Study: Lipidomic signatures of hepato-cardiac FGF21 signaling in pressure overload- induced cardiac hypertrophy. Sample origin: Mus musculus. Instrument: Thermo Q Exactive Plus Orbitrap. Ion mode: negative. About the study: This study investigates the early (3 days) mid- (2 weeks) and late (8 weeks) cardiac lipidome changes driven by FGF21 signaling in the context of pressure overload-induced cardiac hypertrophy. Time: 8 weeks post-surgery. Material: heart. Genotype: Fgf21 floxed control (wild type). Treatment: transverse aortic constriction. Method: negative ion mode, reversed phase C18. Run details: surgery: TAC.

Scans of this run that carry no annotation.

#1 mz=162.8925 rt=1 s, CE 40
70.096:1 82.019:1 91.018:1 92.994:4 101.923:1 102.985:1 116.919:4 118.922:1 118.991:2 119.012:1 119.033:1 119.049:1 135.044:2 142.924:1 142.991:2 145.889:6 162.893:100

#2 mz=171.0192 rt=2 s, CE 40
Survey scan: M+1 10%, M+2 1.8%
61.987:6 82.992:2 92.994:7 104.994:9 120.989:3 125.891:6 142.992:6 151.000:3 171.019:100

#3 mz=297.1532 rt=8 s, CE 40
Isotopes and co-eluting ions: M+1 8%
60.059:2 68.994:2 69.063:2 76.916:2 115.919:2 183.011:49 184.018:2 197.027:5 216.010:2 228.992:2 256.985:2 276.990:2 297.153:100

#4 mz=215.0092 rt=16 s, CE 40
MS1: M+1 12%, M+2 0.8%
144.008:13 171.019:3 172.003:2 182.860:3 215.010:100

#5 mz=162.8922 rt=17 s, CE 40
70.094:1 91.018:1 92.994:4 101.922:1 116.920:3 118.992:1 119.049:1 135.044:1 142.870:1 142.992:2 145.889:7 162.893:100

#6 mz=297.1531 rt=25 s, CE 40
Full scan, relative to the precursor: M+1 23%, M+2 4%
71.061:2 76.042:2 149.967:2 156.894:2 182.046:2 183.011:49 184.019:3 197.027:6 216.010:3 256.983:2 273.105:2 276.990:2 297.153:100

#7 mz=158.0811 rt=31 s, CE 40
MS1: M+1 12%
58.028:25 98.060:4 99.924:5 114.091:8 115.919:100 116.070:33 116.927:4 140.071:7 141.889:4 158.081:13

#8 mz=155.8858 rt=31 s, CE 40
51.942:1 58.028:4 84.044:5 105.042:2 139.891:10 155.886:100

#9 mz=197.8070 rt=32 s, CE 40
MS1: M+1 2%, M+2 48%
160.841:37 162.838:100 197.807:48

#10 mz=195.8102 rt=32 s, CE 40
160.841:100 195.810:35

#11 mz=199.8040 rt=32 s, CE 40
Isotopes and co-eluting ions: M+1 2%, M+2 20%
162.838:100 164.835:90 199.804:77

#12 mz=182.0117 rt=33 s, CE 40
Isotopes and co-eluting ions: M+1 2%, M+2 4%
79.956:32 124.006:100 138.018:5 149.986:63 182.012:23

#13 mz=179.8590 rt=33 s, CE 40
69.918:22 95.078:11 97.026:14 112.050:100 118.088:10 124.008:12

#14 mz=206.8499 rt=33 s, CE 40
80.964:5 92.994:3 139.000:8 143.049:5 148.900:3 164.895:100 186.999:3

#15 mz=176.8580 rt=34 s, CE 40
58.993:6 92.994:19 103.000:9 113.000:6 121.028:5 126.929:7 130.995:100 144.890:3 144.939:6 146.897:4 158.919:8 159.884:71 160.892:35 176.858:31

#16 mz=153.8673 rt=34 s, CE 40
55.039:41 65.927:39 82.028:45 121.895:100 139.039:45

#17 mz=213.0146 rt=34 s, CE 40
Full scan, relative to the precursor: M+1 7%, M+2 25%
80.013:3 115.020:6 127.050:8 128.034:3 145.061:29 197.991:100 213.015:42

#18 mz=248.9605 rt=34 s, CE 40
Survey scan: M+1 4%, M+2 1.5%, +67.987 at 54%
112.984:100

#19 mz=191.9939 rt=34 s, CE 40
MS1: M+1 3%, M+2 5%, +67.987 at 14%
79.956:17 124.006:100

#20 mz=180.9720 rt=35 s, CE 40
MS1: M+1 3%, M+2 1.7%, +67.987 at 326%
70.015:4 79.017:7 92.993:3 107.012:6 112.984:100 125.023:9 132.990:3 135.008:21 136.983:5 138.987:4 153.018:5 163.887:22 164.895:13

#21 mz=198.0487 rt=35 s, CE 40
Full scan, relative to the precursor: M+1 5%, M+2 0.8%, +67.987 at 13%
88.039:100 99.924:5 112.050:3 130.061:13 156.894:8 183.006:3

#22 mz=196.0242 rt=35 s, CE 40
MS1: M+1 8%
79.017:4 107.012:6 109.028:4 125.023:12 135.008:35 153.018:17 181.001:100 196.025:30

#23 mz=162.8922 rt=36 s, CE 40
58.993:6 92.994:1 116.919:1 131.012:3 145.890:6 162.893:100

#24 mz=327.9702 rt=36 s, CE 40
63.659:57 70.147:100 90.106:56 98.839:65 116.440:56 122.057:57 164.432:59 288.013:79

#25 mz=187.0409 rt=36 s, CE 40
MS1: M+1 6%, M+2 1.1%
71.012:5 115.019:91 125.096:9 142.897:30 143.898:11 158.892:32 159.893:12 187.041:100

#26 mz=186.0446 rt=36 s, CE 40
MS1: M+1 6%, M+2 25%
71.012:4 99.924:8 100.924:8 114.023:90 115.020:4 115.920:3 125.096:4 140.899:3 142.897:16 158.892:15 186.045:100

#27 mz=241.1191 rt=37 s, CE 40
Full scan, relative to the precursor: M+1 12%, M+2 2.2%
97.930:19 99.924:26 154.992:3 156.894:100 197.856:57 198.113:17 200.879:3 220.984:3 241.120:57

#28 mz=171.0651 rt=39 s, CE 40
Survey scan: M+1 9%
78.958:7 92.994:7 104.995:10 127.075:100 142.992:4 171.066:13

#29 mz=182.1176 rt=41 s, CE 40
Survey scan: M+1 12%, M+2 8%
61.987:69 97.930:74 99.924:100 134.006:47 150.000:68

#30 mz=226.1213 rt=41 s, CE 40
85.003:5 182.117:8 183.121:100

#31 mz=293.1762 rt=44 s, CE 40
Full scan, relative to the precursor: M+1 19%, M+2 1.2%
71.012:8 177.091:6 192.115:8 205.123:9 220.147:54 221.155:100 236.106:76 293.176:7

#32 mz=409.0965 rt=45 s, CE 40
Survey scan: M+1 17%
99.924:90 100.933:3 115.919:100 116.927:33 156.959:6 188.949:4 221.155:3 229.160:7 231.175:90 257.155:17 315.106:9 347.098:6 359.097:39 377.107:48 391.088:4 409.097:39

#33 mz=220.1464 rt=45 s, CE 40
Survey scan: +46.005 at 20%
127.888:1 143.898:6 144.897:2 148.052:11 158.885:4 159.893:8 160.892:3 177.128:1 187.888:2 205.123:33 220.147:100

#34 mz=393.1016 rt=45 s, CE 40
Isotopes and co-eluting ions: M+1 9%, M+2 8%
99.924:100 115.919:13 116.927:27 171.946:20 320.072:5 393.103:44

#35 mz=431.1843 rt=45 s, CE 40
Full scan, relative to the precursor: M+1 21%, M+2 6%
55.928:33 116.118:32 145.922:34 205.160:100 247.000:34 355.169:67

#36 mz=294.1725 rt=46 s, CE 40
71.012:8 178.095:5 193.119:6 206.127:8 220.147:11 221.151:64 222.158:100 236.106:25 237.109:80

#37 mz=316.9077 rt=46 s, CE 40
61.987:77 63.079:46 74.924:41 106.918:47 129.105:40 131.073:50 135.957:47 156.896:65 158.894:68 228.990:60 248.998:52 256.984:100 276.990:68 308.244:44

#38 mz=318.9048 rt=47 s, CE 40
69.920:84 100.131:41 166.992:82 194.987:55 214.993:82 250.014:47 250.995:67 278.955:45 278.987:100

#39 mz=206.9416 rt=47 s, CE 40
68.984:3 68.994:3 92.994:7 116.995:6 118.992:7 143.049:4 160.885:17 162.892:5 162.982:9 164.895:100 166.992:4 171.881:4 174.860:74 186.998:5 206.942:14

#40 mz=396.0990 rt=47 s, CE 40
91.930:44 122.112:21 165.967:100 175.952:48 198.229:25 211.808:26

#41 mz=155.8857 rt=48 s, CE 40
58.028:2 73.051:1 84.044:2 84.054:1 113.925:1 139.891:9 147.184:1 155.886:100

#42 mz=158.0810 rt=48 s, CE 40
58.028:7 102.987:9 115.919:100 116.070:8 116.927:4 130.982:9 158.081:3

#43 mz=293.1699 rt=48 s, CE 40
71.012:5 96.959:3 177.092:6 192.115:7 205.123:7 220.147:52 221.155:100 236.106:69

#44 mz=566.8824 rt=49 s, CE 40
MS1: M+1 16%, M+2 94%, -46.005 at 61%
97.125:89 107.955:88 220.830:91 389.772:94 400.956:100

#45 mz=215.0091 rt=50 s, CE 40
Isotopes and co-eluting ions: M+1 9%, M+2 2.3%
99.924:1 114.933:1 116.927:1 116.995:1 128.995:1 144.008:15 166.991:1 171.019:2 172.003:2 179.882:1 182.859:20 194.987:1 197.856:1 215.010:100

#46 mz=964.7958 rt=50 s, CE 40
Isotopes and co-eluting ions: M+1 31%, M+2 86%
99.924:4 113.925:4 115.919:100 116.927:3 158.975:18

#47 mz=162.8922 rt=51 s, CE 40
69.939:1 91.017:1 92.994:4 93.033:1 116.919:3 116.927:2 118.923:3 118.991:1 142.924:2 142.991:2 145.889:7 162.893:100

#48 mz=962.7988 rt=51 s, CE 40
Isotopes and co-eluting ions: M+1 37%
99.924:4 113.925:7 115.919:100 116.927:3 158.974:19

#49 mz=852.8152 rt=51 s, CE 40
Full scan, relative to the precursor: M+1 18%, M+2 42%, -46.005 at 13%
145.918:82 167.104:79 190.030:92 254.201:100 381.661:87 402.917:89 620.983:100 687.931:100

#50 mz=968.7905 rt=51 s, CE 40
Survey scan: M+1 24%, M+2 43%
99.925:4 115.919:100 116.919:4 117.918:4 158.975:18 336.774:4 811.757:5

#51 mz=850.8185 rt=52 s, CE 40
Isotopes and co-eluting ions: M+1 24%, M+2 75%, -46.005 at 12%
65.983:84 184.838:94 378.191:98 553.384:95 781.537:100

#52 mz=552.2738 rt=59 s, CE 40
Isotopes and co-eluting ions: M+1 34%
59.012:8 78.032:4 78.958:46 140.011:19 140.020:3 196.038:6 224.069:5 242.044:11 242.081:4 283.243:40 327.234:100

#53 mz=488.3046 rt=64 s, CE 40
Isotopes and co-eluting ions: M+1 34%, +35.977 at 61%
78.958:15 152.994:17 158.026:11 255.233:100 339.201:5 488.305:46

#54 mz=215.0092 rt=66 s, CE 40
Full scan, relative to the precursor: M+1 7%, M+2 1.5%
64.971:1 114.933:1 116.927:1 116.994:1 128.995:2 144.008:15 166.991:1 171.019:3 172.003:1 182.859:16 194.987:1 197.856:2 203.954:1 215.010:100

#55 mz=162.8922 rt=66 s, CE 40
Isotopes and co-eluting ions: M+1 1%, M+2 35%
91.017:1 92.994:5 114.999:1 116.920:3 116.927:2 118.923:3 118.991:2 119.049:1 142.924:2 142.992:2 145.846:1 145.890:7 162.893:100

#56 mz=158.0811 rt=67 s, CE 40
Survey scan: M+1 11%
58.028:19 98.060:4 99.924:4 102.987:5 114.091:6 115.919:100 116.070:20 116.927:4 130.983:6 140.070:5 141.889:4 142.890:3 158.081:9

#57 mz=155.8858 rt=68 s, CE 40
58.028:4 66.068:1 84.044:3 85.028:1 113.925:1 139.891:10 155.886:100

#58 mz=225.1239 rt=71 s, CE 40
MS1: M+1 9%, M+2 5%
50.020:4 61.954:4 61.987:11 68.994:4 92.994:4 99.924:6 110.970:4 148.900:66 163.887:29 164.895:88 182.118:28 192.890:16 204.989:23 205.008:5 216.093:4 225.124:100

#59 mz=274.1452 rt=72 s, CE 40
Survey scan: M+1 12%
115.919:1 118.042:1 121.028:1 151.027:5 164.034:1 178.052:1 183.017:2 226.111:1 274.145:100

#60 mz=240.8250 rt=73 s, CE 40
99.924:23 104.994:23 129.933:16 142.098:16 154.992:49 156.894:100 157.008:35 197.856:41 200.996:23 220.985:57 221.005:21 240.825:59

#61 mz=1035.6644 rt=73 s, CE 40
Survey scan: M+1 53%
78.957:13 224.069:8 255.233:93 480.310:100 540.330:6

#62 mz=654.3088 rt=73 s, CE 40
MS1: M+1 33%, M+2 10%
115.919:100 116.927:3 130.982:5 158.975:39

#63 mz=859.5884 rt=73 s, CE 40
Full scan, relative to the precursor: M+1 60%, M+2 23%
115.919:100 158.974:26
